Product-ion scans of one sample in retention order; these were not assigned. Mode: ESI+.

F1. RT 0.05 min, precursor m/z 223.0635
#M/Z	rel. int.
155.9746	100
200.9722	88
177.9564	69
156.9837	36
174.9935	17
223.0674	15
149.0234	15
137.9641	15
132.9589	14
159.9458	13
201.9762	10
114.9496	9
111.9700	8
178.9599	8
182.9646	8
153.9612	7
102.9498	6
81.0711	5
105.0348	3
89.0610	3
157.9844	3
193.0058	2
95.0863	2
96.9386	2
113.9650	2
105.0711	2

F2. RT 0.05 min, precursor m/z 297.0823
#M/Z	rel. int.
283.0303	100
267.0032	28
284.0344	24
281.0549	22
91.0588	19
282.0535	8
155.9762	7
225.0460	7
184.2100	5
188.8658	5
100.8895	5
165.0792	5
131.8723	4
203.1585	4

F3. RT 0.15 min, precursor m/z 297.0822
#M/Z	rel. int.
283.0298	100
284.0298	33
266.9991	32
281.0514	26
91.0579	25
225.0462	13
285.0331	13
268.0043	8
282.0546	7
283.0017	6
114.9622	4
265.0208	3
99.8754	3

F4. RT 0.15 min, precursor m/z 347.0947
#M/Z	rel. int.
287.0581	100
229.0013	66
271.0269	45
288.0648	31
227.0245	10
247.0140	9
272.0320	8
289.0611	7
251.9022	5
310.0805	5
75.8829	5
136.9272	4
94.1091	4

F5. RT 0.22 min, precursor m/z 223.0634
#M/Z	rel. int.
223.0671	100
149.0234	29
207.0350	13
95.0866	8
105.0347	6
177.0565	6
105.0711	6
89.0609	6
95.0502	5
121.1026	5
107.0869	4
165.0926	4
205.1246	4
111.0816	4
91.0588	3
123.0822	3
207.1397	3
121.0660	3
209.0115	3
119.0865	3
123.1184	3
153.0553	3
109.1024	2

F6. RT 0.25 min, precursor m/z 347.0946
#M/Z	rel. int.
287.0580	100
229.0009	41
271.0273	41
288.0596	35
227.0256	20
272.0323	18
247.0145	8
230.0047	5
286.8476	4
189.8519	4

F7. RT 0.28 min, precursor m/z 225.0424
#M/Z	rel. int.
225.0458	100
95.0869	38
105.0348	37
81.0710	27
109.1024	15
105.0713	14
107.0503	13
123.0815	12
121.0655	11
97.1026	11
109.0661	10
120.0566	9
208.1849	9
209.1563	8
104.0413	8
85.0299	8
197.0985	8
169.1028	8
139.0768	8
95.0504	8
169.0882	8
165.0927	7
137.0979	7
83.0866	7
85.0661	6

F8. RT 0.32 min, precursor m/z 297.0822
#M/Z	rel. int.
283.0299	100
284.0299	33
91.0579	25
266.9984	25
281.0503	25
285.0297	13
225.0466	10
268.0039	8
265.0250	8
282.0566	8
283.0021	5
133.1026	2
266.0242	2

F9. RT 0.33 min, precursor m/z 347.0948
#M/Z	rel. int.
287.0584	100
271.0276	50
229.0014	46
288.0638	31
227.0250	15
230.0026	10
272.0311	8
289.0607	8
247.0145	6
251.3108	4

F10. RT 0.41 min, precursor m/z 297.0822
#M/Z	rel. int.
283.0301	100
281.0502	30
284.0306	30
266.9984	26
91.0579	25
285.0289	16
225.0424	15
268.0045	11
282.0560	8
283.0019	6
83.0874	2
265.0234	2

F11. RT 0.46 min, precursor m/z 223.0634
#M/Z	rel. int.
223.0672	100
149.0233	25
89.0612	13
177.0569	11
207.0354	11
209.0145	10
81.0711	8
105.0349	8
95.0867	5
105.0710	5
165.0924	5
107.0869	5
205.1254	4
95.0501	3
109.1022	3
99.0453	3
135.0813	3
123.0814	3
191.0019	3
123.1180	3
194.1649	3
133.0877	3
147.0452	3
150.0280	2
155.8104	2
83.0500	2
179.8241	2
83.0867	2
119.1241	2

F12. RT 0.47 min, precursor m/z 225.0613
#M/Z	rel. int.
105.0338	100
225.0640	80
95.0869	69
81.0713	67
109.1023	49
123.0816	28
207.1404	26
123.1177	26
111.0820	25
83.0868	24
107.0868	23
99.0451	22
165.0922	21
95.0502	20
125.0972	20
93.0711	19
105.0709	18
120.0567	18
151.0768	17
106.0376	17
119.0872	16
92.1185	14
155.0726	12

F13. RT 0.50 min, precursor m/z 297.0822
#M/Z	rel. int.
283.0299	100
284.0303	29
91.0579	26
266.9988	26
281.0506	26
285.0291	12
225.0424	12
268.0038	7
282.0556	7
265.0245	5
283.0019	4

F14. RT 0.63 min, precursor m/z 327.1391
#M/Z	rel. int.
327.1383	100
179.0539	46
266.0871	41
223.0833	33
264.8768	32
226.8970	25
211.0834	23
98.9857	22
133.0876	21
89.0609	20
282.8848	16
139.0499	8
208.8869	8
93.0433	7
283.1786	7
254.8905	6
188.9429	5
182.0564	5

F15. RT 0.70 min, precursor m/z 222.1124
#M/Z	rel. int.
155.9747	100
200.9725	77
222.1160	57
177.9566	56
178.1252	33
156.9826	30
149.0254	24
174.9931	20
119.0495	19
113.9654	18
159.9714	16
137.9657	16
141.9607	15
163.0413	14
89.0611	13
91.0555	12
132.9607	12
159.9474	6
163.0768	5
135.0452	5
177.0562	5
93.0712	5
119.0874	4
95.0864	4
135.1179	4
114.9492	4
179.1285	4
153.9599	3
133.0862	3
131.9753	3
137.9563	3
163.1127	3
165.0564	3
174.9821	3
176.9815	3
198.9801	3

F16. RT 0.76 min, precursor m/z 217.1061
#M/Z	rel. int.
194.9435	100
217.1057	56
155.0724	27
173.0810	23
111.0456	15
212.9574	11
195.9464	10
172.9544	10
176.9350	8
193.9491	5
129.0562	5
191.0612	4
89.0611	4
157.0272	4
199.0982	3
154.9439	3
83.0504	2
84.9611	2
174.0865	2
130.0335	2
95.0507	2
156.9491	2
91.0355	2
101.0614	2

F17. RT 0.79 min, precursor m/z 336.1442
#M/Z	rel. int.
336.1439	100
163.1013	15
200.1100	10
244.0980	6
318.1378	4
216.1044	4
262.1115	3
308.1147	3
245.1024	3
290.1076	3
274.1465	3
188.1083	3
218.1203	2
91.8754	2
234.1156	2

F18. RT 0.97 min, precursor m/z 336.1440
#M/Z	rel. int.
336.1440	100
262.1076	32
234.1160	25
216.1042	6
163.1004	6
308.1542	5
244.0994	5
318.1361	4
263.1151	4
218.1201	3
198.1154	3
152.0797	3

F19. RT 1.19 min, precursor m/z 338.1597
#M/Z	rel. int.
338.1602	100
164.1070	27
258.1526	20
230.1198	14
276.1631	14
315.8902	7
212.1092	7
152.1086	6
248.1315	6
256.0996	5
277.1660	5
222.1449	4
231.1236	4

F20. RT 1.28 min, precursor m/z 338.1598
#M/Z	rel. int.
338.1596	100
164.1070	24
276.1590	23
258.1536	21
230.1212	13
294.1727	10
152.1081	10
259.1545	6
248.1318	4
212.1090	4
202.1245	4
256.1001	4
229.1126	4
202.0878	4
204.1043	4
130.9860	3
175.1001	3
295.7594	3
315.8880	3
220.1357	3
296.1551	3

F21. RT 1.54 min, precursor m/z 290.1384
#M/Z	rel. int.
290.1388	100
216.1054	31
218.1207	14
217.1114	13
160.1134	6
264.1260	6
267.8857	5
262.1109	4
238.9171	4
192.9122	4
210.9242	4
185.8822	4
248.9024	3
189.1170	3
89.0612	3
78.0594	3
174.9031	3
186.0745	3
190.9785	3

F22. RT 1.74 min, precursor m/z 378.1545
#M/Z	rel. int.
378.1544	100
151.1010	16
160.0306	3
154.0258	3
152.1072	2
266.2398	2
112.0995	2

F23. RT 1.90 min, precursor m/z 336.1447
#M/Z	rel. int.
229.1095	100
201.1150	73
275.1512	42
296.1558	21
230.1168	20
228.1052	17
274.1449	11
202.1209	6
191.0961	5
242.2408	5
85.0421	4

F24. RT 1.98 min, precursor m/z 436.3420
#M/Z	rel. int.
149.0233	100
167.0361	18
150.0289	12
263.2387	3
208.2670	3
213.1020	3
174.7859	3
131.0745	3
153.8240	3
155.9036	3

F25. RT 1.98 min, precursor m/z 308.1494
#M/Z	rel. int.
192.1048	100
193.1072	11
176.0717	9
244.0994	5
87.0452	4
101.0601	3

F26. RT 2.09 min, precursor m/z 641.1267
#M/Z	rel. int.
371.0695	100
353.0590	87
613.1323	61
363.0435	35
614.1337	28
335.0482	28
595.1191	26
279.0905	25
381.0543	18
354.0611	17
204.0440	15
372.0721	15
596.1204	12
364.0529	9
631.1544	8
317.0437	7
124.0885	7
615.1381	4
353.0195	4
318.1024	4
208.0412	3
336.0564	3
538.0953	3
373.0744	3
226.0520	2
156.0130	2
597.1269	2
108.0450	2

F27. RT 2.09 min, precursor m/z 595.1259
#M/Z	rel. int.
317.0458	100
353.0597	52
371.0707	47
344.0591	31
465.0948	23
335.0536	21
318.0544	11
345.0583	7
456.0827	7
279.0959	6
319.0467	6
213.1147	6
131.8275	5
234.9742	5
96.0114	4
78.0716	4
95.9018	4

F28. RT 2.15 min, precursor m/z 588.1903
#M/Z	rel. int.
310.1074	100
311.1164	17
282.0804	15
238.0891	5
282.0525	4
323.0594	4
432.8822	3
154.9179	3
147.8766	3

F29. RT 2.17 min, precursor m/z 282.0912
#M/Z	rel. int.
206.0430	100
124.0872	59
282.0936	50
158.0094	29
108.0460	27
207.0456	21
133.0877	19
125.0919	19
89.0611	17
239.1525	16
92.0506	12
238.0886	8
87.0455	7
159.0116	6
103.0767	5
232.9308	5
265.1441	5
109.0491	5
205.0475	5
213.1160	4
244.2243	4
84.9610	4
157.0161	4
134.0329	4
99.0453	4
165.9601	4
180.8622	4
133.0784	3
122.0723	3

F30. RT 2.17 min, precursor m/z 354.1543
#M/Z	rel. int.
344.9995	100
354.1538	46
163.1013	26
336.1456	26
152.1089	20
290.0150	14
151.1007	13
274.1475	8
272.0050	8
346.0047	7
326.9939	6
231.9969	5
337.1496	5
89.0606	4
86.0976	4
215.9856	4
78.0239	3
83.8703	3

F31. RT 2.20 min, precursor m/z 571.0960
#M/Z	rel. int.
301.0727	100
302.0754	18
293.0135	17
303.0753	4
146.0708	4
294.0206	3
301.0240	2

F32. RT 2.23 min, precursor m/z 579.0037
#M/Z	rel. int.
344.9996	100
579.0026	28
363.0097	28
346.0020	16
308.9864	15
290.0113	12
326.9950	10
272.0057	10
346.9958	9
156.0134	8
271.0363	6
344.9602	5
364.0186	4
231.9991	4
503.9678	4
250.0079	3
365.0143	2

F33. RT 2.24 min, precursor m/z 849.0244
#M/Z	rel. int.
344.9995	100
579.0040	55
363.0105	28
597.0155	18
580.0077	14
271.0320	13
156.0135	12
326.9896	10
346.0020	10
581.0114	8
344.9595	5
347.0019	5
272.0035	4
598.0255	3
290.0144	3
599.0203	2
503.9635	2

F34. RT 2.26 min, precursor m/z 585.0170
#M/Z	rel. int.
271.0315	100
314.9953	79
156.0113	65
315.9975	11
108.0461	6
271.0043	5
272.0385	5
316.9976	5
92.0511	4

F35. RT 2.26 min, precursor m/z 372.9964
#M/Z	rel. int.
344.9995	100
363.0103	30
347.0030	12
346.0044	8
326.9933	6
344.9612	4
290.0162	4
101.0723	4
287.0118	3
133.0874	3
106.0535	3
212.1082	3
320.9516	2
193.2085	2
218.9915	2

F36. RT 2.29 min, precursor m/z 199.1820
#M/Z	rel. int.
128.9509	100
146.9612	70
158.9613	40
135.9453	36
199.1809	34
100.0760	23
153.9557	22
88.9691	20
125.0040	16
140.0484	13
194.9461	13
95.0506	13
176.9737	12
111.1182	11
106.9934	7
95.0866	6
158.1559	6
181.0874	6
125.9623	6
83.0865	6
155.9763	6
158.0043	6
114.0560	6
155.0719	6
135.0819	5
114.9726	5
107.0870	5
107.9518	4
177.9575	4
123.0453	4
111.0816	4
97.0661	4
109.1024	4
85.0657	3
90.9487	3
93.0713	3

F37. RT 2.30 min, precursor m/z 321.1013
#M/Z	rel. int.
321.1013	100
163.0990	79
290.1378	48
204.0437	48
124.0870	26
134.0602	22
198.0221	21
234.1167	13
108.0459	13
255.1257	10
291.1473	7
200.1096	4
162.0682	4
123.0802	4
262.1463	4
262.1104	4
156.9100	3
196.9147	3
76.8875	3

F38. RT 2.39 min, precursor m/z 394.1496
#M/Z	rel. int.
394.1494	100
376.1385	90
377.1430	26
373.0017	19
258.1168	16
352.1785	9
140.1450	8
391.0108	8
244.1002	8
246.1160	6
320.1529	5
149.0247	5
275.1158	5
388.9720	5
150.0287	5
316.1190	4
293.1270	4
302.1069	4

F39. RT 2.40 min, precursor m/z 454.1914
#M/Z	rel. int.
423.1723	100
454.1908	80
424.1760	37
425.1776	7
136.9627	4
421.4344	4
114.9132	4

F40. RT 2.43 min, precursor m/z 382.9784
#M/Z	rel. int.
372.9941	100
354.9885	19
374.0002	13
159.0663	7
374.9959	5
236.0362	5
128.9939	4
106.0856	4

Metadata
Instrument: Q Exactive
Preparation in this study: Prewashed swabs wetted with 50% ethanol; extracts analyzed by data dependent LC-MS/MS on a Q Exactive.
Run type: pooled QC
Dataset: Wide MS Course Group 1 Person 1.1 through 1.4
